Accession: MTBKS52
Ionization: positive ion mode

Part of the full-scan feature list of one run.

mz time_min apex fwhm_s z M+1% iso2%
158.962 0.14 8.7e1 34 - - -
130.969 0.51 4.3e1 16 - - -
113.965 0.59 4.1e1 25 - - -
641.878 0.70 2.3e2 3 - - -
413.881 0.70 2.0e2 3 - - -
202.971 0.70 1.4e2 3 - - -
384.927 0.70 1.3e2 3 - - -
114.989 0.70 1.3e2 5 - - -
415.881 0.70 1.2e2 3 - - -
410.923 0.70 9.9e1 3 - - -
412.923 0.70 8.2e1 3 - - -
612.883 0.70 6.9e1 3 - - -
555.862 0.70 6.6e1 4 - - -
613.866 0.70 5.6e1 3 - - -
558.852 0.70 4.4e1 3 - - -
109.999 0.71 8.1e2 3 - - -
223.987 0.71 5.1e2 4 - - -
182.961 0.71 3.6e2 4 - - -
111.009 0.71 3.2e2 4 - - -
640.880 0.71 3.2e2 3 - - -
200.972 0.71 3.2e2 4 - - -
638.882 0.71 2.9e2 4 - - -
254.941 0.71 2.8e2 3 1 30 20
669.834 0.71 2.4e2 3 - - -
213.915 0.71 2.3e2 3 - - -
639.879 0.71 2.2e2 3 - - -
224.991 0.71 2.2e2 4 - - -
382.927 0.71 2.0e2 3 - - -
670.833 0.71 1.8e2 3 - - -
128.020 0.71 1.6e2 4 - - -
184.963 0.71 1.5e2 4 - - -
643.866 0.71 1.3e2 3 - - -
673.825 0.71 1.1e2 4 - - -
201.974 0.71 1.0e2 4 - - -
269.949 0.71 8.0e1 3 - - -
214.916 0.71 7.8e1 3 - - -
525.907 0.71 6.5e1 2 - - -
556.861 0.71 5.3e1 4 - - -
703.785 0.71 5.0e1 3 - - -
327.896 0.71 4.9e1 3 - - -
452.889 0.71 4.9e1 4 - - -
443.877 0.71 4.6e1 3 - - -
645.851 0.71 4.4e1 3 - - -
614.878 0.71 4.1e1 3 - - -
112.006 0.72 3.4e2 5 - - -
140.962 0.72 2.8e2 4 - - -
225.986 0.72 2.1e2 4 1 21 -
642.873 0.72 1.6e2 3 - - -
151.036 0.72 1.6e2 4 - - -
268.950 0.72 1.5e2 4 - - -
524.898 0.72 7.1e1 4 - - -
416.868 0.72 6.0e1 3 - - -
701.788 0.72 5.4e1 3 - - -
129.029 0.72 5.4e1 3 - - -
100.024 0.72 5.0e1 5 - - -
296.941 0.72 4.8e1 4 - - -
112.969 0.73 9.4e1 4 - - -
258.901 0.77 3.0e2 3 - - -
410.848 0.77 2.4e2 3 - - -
562.793 0.77 1.7e2 3 - - -
646.754 0.77 1.7e2 3 - - -
630.782 0.77 1.4e2 2 - - -
730.716 0.77 1.3e2 3 - - -
496.805 0.77 1.3e2 3 - - -
662.728 0.77 1.3e2 3 - - -
814.671 0.77 1.1e2 3 - - -
546.820 0.77 1.0e2 3 - - -
412.844 0.77 5.2e1 3 - - -
714.737 0.78 8.9e1 4 - - -
274.872 0.79 1.2e3 4 - - -
122.923 0.79 1.0e3 3 - - -
190.912 0.79 4.2e2 4 - - -
276.872 0.79 3.0e2 3 - - -
668.689 0.79 1.9e2 2 - - -
584.722 0.79 1.8e2 2 - - -
364.793 0.79 1.6e2 2 - - -
516.742 0.79 1.5e2 2 - - -
820.631 0.79 1.5e2 4 - - -
348.817 0.79 1.4e2 2 - - -
736.676 0.79 1.4e2 2 - - -
196.869 0.79 1.3e2 4 - - -
720.699 0.79 1.0e2 2 - - -
192.910 0.79 7.9e1 2 - - -
1040.558 0.79 7.4e1 2 - - -
980.572 0.79 6.7e1 2 - - -
704.723 0.79 5.3e1 2 - - -
290.847 0.79 1.6e3 3 1 4 33
206.884 0.79 1.1e3 3 - - -
510.783 0.79 3.4e2 3 - - -
208.885 0.79 3.1e2 3 - - -
426.821 0.79 3.0e2 3 - - -
526.753 0.79 2.4e2 2 - - -
124.923 0.79 2.1e2 3 - - -
358.836 0.79 1.9e2 3 - - -
512.777 0.79 1.3e2 2 - - -
822.636 0.79 8.9e1 4 - - -
542.730 0.79 8.4e1 2 - - -
214.844 0.79 6.2e1 3 - - -
208.973 0.81 6.6e2 2 - - -
185.032 0.82 4.3e2 2 - - -
